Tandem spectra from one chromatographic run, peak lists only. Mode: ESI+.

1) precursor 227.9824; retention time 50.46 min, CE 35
• 186.8889 / 100
• 210.2522 / 4

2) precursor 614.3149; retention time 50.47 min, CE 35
• 286.0174 / 16
• 313.1841 / 9
• 355.1310 / 10
• 366.9054 / 37
• 382.3062 / 7
• 413.2079 / 43
• 436.9041 / 9
• 468.4973 / 11
• 474.4036 / 8
• 485.6837 / 16
• 523.7266 / 17
• 550.1560 / 22
• 560.0565 / 33
• 567.7245 / 37
• 570.4831 / 43
• 571.8344 / 100
• 572.6876 / 29
• 574.6089 / 11
• 577.6286 / 60
• 578.4471 / 44
• 585.0956 / 13
• 587.2244 / 61
• 590.0424 / 48
• 595.3558 / 20
• 596.6059 / 62
• 598.0551 / 54
• 599.0175 / 16
• 599.9523 / 28

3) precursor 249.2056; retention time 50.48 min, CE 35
• 100.9081 / 6
• 114.9355 / 34
• 116.9434 / 14
• 132.9467 / 4
• 173.1765 / 100
• 175.0014 / 7
• 193.1276 / 6
• 203.1396 / 3
• 208.0878 / 4
• 208.9564 / 2
• 231.0546 / 10

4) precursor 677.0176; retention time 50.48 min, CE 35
• 495.8987 / 6
• 513.0383 / 7
• 520.6764 / 31
• 530.7087 / 9
• 531.7985 / 11
• 534.5292 / 6
• 586.8889 / 3
• 595.1340 / 9
• 630.7787 / 14
• 631.4562 / 9
• 632.4974 / 13
• 635.8478 / 8
• 640.7127 / 10
• 648.5648 / 31
• 655.5799 / 100
• 658.3878 / 33
• 659.2393 / 27
• 661.9999 / 23
• 669.8349 / 14
• 671.3105 / 31
• 675.4192 / 6

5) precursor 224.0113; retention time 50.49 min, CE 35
• 153.1112 / 6
• 182.9519 / 100
• 200.8250 / 13
• 205.0470 / 2
• 207.0854 / 19
• 208.0737 / 9

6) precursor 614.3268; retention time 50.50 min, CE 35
• 231.1882 / 10
• 299.2963 / 10
• 353.1387 / 7
• 358.0596 / 2
• 370.9382 / 19
• 374.9036 / 9
• 398.2270 / 13
• 418.2968 / 6
• 438.3137 / 10
• 440.2279 / 4
• 512.9941 / 5
• 520.9827 / 30
• 525.1153 / 15
• 541.0151 / 67
• 560.8309 / 23
• 568.7730 / 36
• 570.9855 / 11
• 572.6895 / 8
• 582.6074 / 14
• 596.0969 / 100
• 596.8525 / 80
• 597.5301 / 11
• 598.8592 / 73

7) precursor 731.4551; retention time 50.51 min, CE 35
• 238.1261 / 7
• 328.3761 / 3
• 333.4092 / 11
• 428.8271 / 3
• 476.3873 / 13
• 503.4443 / 6
• 545.5407 / 14
• 634.6321 / 19
• 645.3575 / 15
• 661.4488 / 14
• 669.5387 / 8
• 675.0379 / 43
• 678.9720 / 28
• 684.9630 / 18
• 686.8539 / 28
• 694.3398 / 4
• 695.8183 / 15
• 696.4698 / 11
• 700.8167 / 26
• 711.3779 / 37
• 713.0635 / 100
• 713.8788 / 38
• 714.5839 / 10
• 720.8167 / 4
• 729.8265 / 13

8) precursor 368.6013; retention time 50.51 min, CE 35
• 113.0796 / 5
• 186.9662 / 4
• 218.0230 / 4
• 228.8897 / 4
• 239.2981 / 5
• 240.8352 / 3
• 257.0495 / 10
• 271.7831 / 3
• 279.8309 / 6
• 304.8882 / 6
• 306.9812 / 3
• 308.1812 / 4
• 310.2123 / 9
• 311.3777 / 4
• 312.9695 / 4
• 317.1347 / 4
• 322.3040 / 3
• 323.7477 / 17
• 327.1062 / 87
• 327.9711 / 10
• 332.0010 / 8
• 333.3129 / 8
• 340.2303 / 30
• 345.0385 / 10
• 345.6719 / 10
• 350.2339 / 100
• 351.2036 / 49
• 359.2054 / 10

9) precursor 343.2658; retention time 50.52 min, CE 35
• 298.8877 / 2
• 307.2799 / 6
• 324.6600 / 25
• 325.3498 / 100

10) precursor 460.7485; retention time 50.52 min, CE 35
• 177.1862 / 12
• 265.2800 / 8
• 309.2623 / 6
• 314.9465 / 5
• 363.1774 / 9
• 367.3925 / 7
• 374.8682 / 11
• 380.4041 / 6
• 389.1762 / 6
• 393.2017 / 6
• 402.7133 / 7
• 404.7413 / 14
• 407.3994 / 12
• 414.0668 / 5
• 415.0793 / 13
• 415.9985 / 8
• 416.8818 / 13
• 419.1935 / 99
• 419.8995 / 10
• 420.8611 / 8
• 422.0468 / 4
• 424.0858 / 21
• 425.3542 / 11
• 432.4926 / 8
• 433.7345 / 4
• 442.3232 / 100
• 443.1955 / 57
• 449.1294 / 14

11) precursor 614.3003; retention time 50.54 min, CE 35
• 265.0846 / 23
• 418.3505 / 35
• 462.1907 / 11
• 465.3846 / 41
• 488.2878 / 8
• 500.0547 / 43
• 515.8904 / 16
• 517.1420 / 32
• 518.0496 / 41
• 520.8761 / 36
• 523.5761 / 100
• 525.1296 / 23
• 541.9428 / 27
• 567.8104 / 60
• 568.4421 / 19
• 569.1047 / 12
• 570.3985 / 21
• 572.8726 / 50
• 573.7230 / 43
• 577.9610 / 15
• 578.7582 / 7
• 586.1901 / 55
• 595.3023 / 25
• 596.9167 / 34
• 605.5937 / 33

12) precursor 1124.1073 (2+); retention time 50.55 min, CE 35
• 880.0225 / 29
• 891.2520 / 39
• 892.0508 / 21
• 989.9199 / 11
• 990.7996 / 23
• 991.9897 / 100
• 1085.6970 / 41
• 1105.9819 / 42
• 1106.6936 / 26

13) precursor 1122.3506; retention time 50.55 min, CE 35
• 343.0864 / 6
• 442.7979 / 5
• 534.1907 / 4
• 542.3173 / 7
• 553.9473 / 3
• 566.2426 / 5
• 666.1683 / 2
• 678.8231 / 6
• 754.0284 / 3
• 759.0090 / 3
• 766.2090 / 3
• 767.2875 / 6
• 778.2237 / 16
• 780.2703 / 4
• 790.2081 / 9
• 791.0361 / 5
• 878.2847 / 14
• 879.3051 / 10
• 890.0861 / 30
• 891.0525 / 7
• 971.0370 / 3
• 990.1599 / 100
• 991.1866 / 29
• 1009.2820 / 4
• 1080.8453 / 4
• 1103.8817 / 6

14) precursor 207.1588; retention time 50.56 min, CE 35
• 89.0081 / 21
• 107.0362 / 4
• 122.9716 / 3
• 133.0582 / 51
• 145.0780 / 40
• 147.0014 / 3
• 149.1777 / 3
• 150.9396 / 100
• 160.9691 / 8
• 164.9666 / 5
• 166.0212 / 12
• 179.0475 / 6
• 189.1312 / 12

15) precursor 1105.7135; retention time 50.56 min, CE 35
• 584.5856 / 37
• 818.5443 / 65
• 1034.2665 / 71
• 1061.6991 / 100
• 1090.0194 / 34

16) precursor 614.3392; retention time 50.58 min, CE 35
• 213.1530 / 21
• 230.9599 / 7
• 309.3200 / 12
• 318.1796 / 21
• 359.3918 / 11
• 387.1323 / 24
• 415.4368 / 22
• 426.0972 / 44
• 454.3860 / 20
• 465.2029 / 18
• 470.0719 / 11
• 501.4478 / 6
• 509.8259 / 12
• 531.1517 / 80
• 555.3160 / 6
• 559.9800 / 8
• 568.2346 / 91
• 569.7978 / 29
• 576.8538 / 17
• 582.9595 / 28
• 585.3716 / 16
• 595.5453 / 100
• 596.3120 / 97
• 597.5240 / 20
• 599.1178 / 42
• 605.8849 / 38

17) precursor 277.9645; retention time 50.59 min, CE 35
• 119.0347 / 3
• 121.0848 / 3
• 122.0648 / 3
• 159.1974 / 3
• 162.9948 / 3
• 176.0823 / 2
• 181.1600 / 4
• 194.0984 / 3
• 201.1055 / 5
• 215.0553 / 3
• 217.2466 / 10
• 219.1158 / 4
• 229.1118 / 4
• 231.1293 / 23
• 232.1385 / 8
• 233.2260 / 4
• 235.1884 / 82
• 236.8184 / 100
• 249.2924 / 12
• 250.2527 / 9
• 254.7985 / 4
• 256.8058 / 2
• 260.2343 / 28
• 261.1690 / 3

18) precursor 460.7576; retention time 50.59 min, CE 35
• 193.1668 / 3
• 210.9148 / 3
• 233.2588 / 3
• 248.3133 / 2
• 335.1374 / 3
• 337.2326 / 7
• 345.0536 / 3
• 350.2065 / 5
• 355.3935 / 10
• 357.3339 / 6
• 358.1333 / 2
• 396.0346 / 6
• 397.2134 / 5
• 399.4429 / 2
• 407.4422 / 4
• 416.2448 / 18
• 418.9457 / 42
• 419.7675 / 29
• 420.7820 / 4
• 427.2704 / 2
• 442.0555 / 34
• 443.2780 / 100
• 445.2482 / 4
• 447.3928 / 8

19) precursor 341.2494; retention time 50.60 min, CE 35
• 165.1757 / 3
• 170.9006 / 2
• 177.1341 / 5
• 247.3111 / 4
• 253.2672 / 2
• 295.1694 / 4
• 296.3466 / 2
• 299.9433 / 8
• 313.3694 / 4
• 322.6923 / 20
• 323.3876 / 100
• 325.2993 / 2
• 330.9081 / 3

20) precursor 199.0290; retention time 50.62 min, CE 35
• 67.0412 / 4
• 68.9415 / 15
• 70.9699 / 4
• 72.0412 / 6
• 79.0705 / 8
• 80.9325 / 12
• 82.9720 / 33
• 83.9185 / 4
• 86.0123 / 7
• 92.9375 / 12
• 94.9690 / 16
• 96.0056 / 3
• 97.0883 / 29
• 97.9721 / 3
• 100.0818 / 11
• 107.0515 / 16
• 111.0760 / 14
• 114.0873 / 10
• 121.0857 / 15
• 125.1014 / 4
• 128.0777 / 8
• 135.0856 / 5
• 139.0919 / 3
• 156.1174 / 4
• 157.9570 / 100
• 163.1769 / 5
• 180.0621 / 6
• 181.1324 / 7

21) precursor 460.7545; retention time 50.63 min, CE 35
• 223.1177 / 8
• 260.2319 / 5
• 278.0366 / 6
• 289.2833 / 5
• 331.7410 / 4
• 352.9590 / 4
• 362.3113 / 9
• 363.8157 / 31
• 371.2270 / 13
• 383.1689 / 16
• 389.4123 / 7
• 397.1062 / 28
• 398.3733 / 19
• 400.2471 / 5
• 401.4519 / 10
• 402.1721 / 13
• 414.7613 / 32
• 417.2477 / 10
• 419.0564 / 52
• 420.0804 / 6
• 422.2305 / 5
• 424.2088 / 18
• 429.3155 / 12
• 442.2027 / 96
• 443.0830 / 100
• 444.1790 / 12
• 445.9855 / 4
• 451.5280 / 29

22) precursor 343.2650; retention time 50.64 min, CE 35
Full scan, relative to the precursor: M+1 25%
• 225.0975 / 2
• 274.2185 / 3
• 301.9346 / 8
• 307.2724 / 3
• 325.2935 / 100
• 338.3789 / 3

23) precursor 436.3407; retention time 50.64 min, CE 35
• 210.0759 / 4
• 224.9819 / 9
• 234.1763 / 2
• 257.0973 / 5
• 262.1620 / 5
• 267.2182 / 6
• 271.3083 / 3
• 282.1922 / 4
• 307.1172 / 3
• 317.2785 / 16
• 352.9898 / 3
• 357.1497 / 6
• 359.1408 / 6
• 373.0619 / 6
• 376.8769 / 5
• 378.2116 / 18
• 379.9782 / 4
• 390.1687 / 16
• 391.0268 / 100
• 394.1116 / 18
• 395.1689 / 32
• 400.1789 / 8
• 410.9543 / 15
• 412.8834 / 12
• 415.7528 / 5
• 418.0205 / 39
• 419.0849 / 32
• 427.2054 / 8

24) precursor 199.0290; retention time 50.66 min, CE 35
• 67.0598 / 3
• 69.0221 / 14
• 71.0761 / 3
• 72.0364 / 4
• 79.0327 / 6
• 80.9393 / 13
• 83.1097 / 20
• 84.0387 / 3
• 84.9598 / 2
• 86.0556 / 6
• 93.1152 / 12
• 95.0461 / 12
• 97.0706 / 23
• 100.0193 / 9
• 106.9622 / 15
• 109.0453 / 3
• 110.9916 / 15
• 114.1303 / 7
• 121.0047 / 15
• 125.0278 / 5
• 128.1030 / 6
• 134.9968 / 4
• 139.0830 / 4
• 156.0963 / 4
• 157.9346 / 100
• 163.1512 / 5
• 180.1919 / 4
• 181.1083 / 7

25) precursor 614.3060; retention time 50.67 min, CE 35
• 287.2587 / 5
• 333.2629 / 15
• 373.1705 / 5
• 459.2456 / 24
• 479.2640 / 17
• 497.4052 / 17
• 541.0200 / 6
• 550.1929 / 6
• 567.9307 / 31
• 569.0533 / 17
• 569.7733 / 11
• 570.7494 / 27
• 578.4146 / 20
• 592.4116 / 42
• 594.2216 / 13
• 595.9623 / 100
• 596.7359 / 5
• 605.6793 / 45

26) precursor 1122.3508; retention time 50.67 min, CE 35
• 646.0159 / 3
• 738.1117 / 3
• 758.1729 / 5
• 766.4136 / 4
• 778.0134 / 12
• 779.0542 / 5
• 790.1393 / 10
• 791.2446 / 3
• 858.4436 / 2
• 878.0035 / 32
• 879.1354 / 8
• 890.2601 / 37
• 891.2209 / 10
• 990.1578 / 100
• 991.1873 / 26
• 1031.4714 / 3
• 1104.4982 / 5

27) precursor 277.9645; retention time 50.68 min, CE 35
• 120.9191 / 3
• 141.0273 / 3
• 172.0932 / 2
• 189.1195 / 2
• 200.8700 / 3
• 231.0411 / 10
• 232.1803 / 7
• 235.2048 / 100
• 236.2832 / 24
• 237.1092 / 78
• 238.0656 / 6
• 240.9559 / 5
• 249.2040 / 5
• 249.9090 / 7
• 255.0281 / 9
• 259.0897 / 33
• 260.2233 / 27
• 261.1412 / 9
• 267.8719 / 4
• 269.3197 / 5

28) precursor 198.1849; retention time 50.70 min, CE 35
• 67.0327 / 13
• 69.0831 / 44
• 71.0085 / 12
• 72.0003 / 19
• 78.9982 / 34
• 81.0148 / 52
• 82.9772 / 90
• 86.0083 / 18
• 92.9778 / 45
• 95.0976 / 43
• 97.0541 / 100
• 100.0044 / 26
• 107.0172 / 60
• 109.0180 / 13
• 109.9687 / 9
• 111.0394 / 28
• 114.1043 / 44
• 121.0441 / 59
• 124.0604 / 8
• 124.9713 / 19
• 128.1454 / 37
• 135.0584 / 12
• 138.9828 / 10
• 142.1725 / 7
• 156.0544 / 15
• 157.0354 / 48
• 163.1261 / 10
• 180.1327 / 25

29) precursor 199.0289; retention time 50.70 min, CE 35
• 67.0096 / 3
• 68.9864 / 12
• 71.0899 / 4
• 72.0776 / 6
• 78.9756 / 7
• 81.0671 / 14
• 82.9829 / 25
• 86.0826 / 6
• 93.0113 / 12
• 95.0928 / 14
• 96.0083 / 4
• 97.0626 / 25
• 98.0632 / 3
• 100.0134 / 9
• 107.0548 / 16
• 109.1434 / 5
• 111.0741 / 13
• 114.0157 / 10
• 121.0224 / 20
• 123.0696 / 3
• 125.0443 / 6
• 128.1269 / 8
• 135.1074 / 4
• 139.0507 / 3
• 158.0274 / 100
• 163.1434 / 5
• 171.0476 / 3
• 181.1129 / 3

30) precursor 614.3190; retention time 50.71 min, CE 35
• 231.1112 / 10
• 279.8290 / 18
• 282.2708 / 12
• 368.2350 / 8
• 373.1137 / 10
• 376.1020 / 25
• 442.2426 / 16
• 488.7414 / 6
• 496.2418 / 38
• 509.5672 / 22
• 515.3815 / 8
• 524.8643 / 24
• 530.7792 / 30
• 538.0552 / 13
• 551.6016 / 19
• 554.8093 / 9
• 566.7905 / 8
• 572.1349 / 3
• 572.9891 / 18
• 574.1796 / 14
• 579.1051 / 7
• 583.5550 / 8
• 590.4871 / 54
• 594.5506 / 23
• 595.3762 / 52
• 596.7569 / 100
• 599.9249 / 30

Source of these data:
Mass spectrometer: LTQ-FT (Thermo Fisher Scientific)
Run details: blank or medium control
Data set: LC-MS analysis of parsley
Accession: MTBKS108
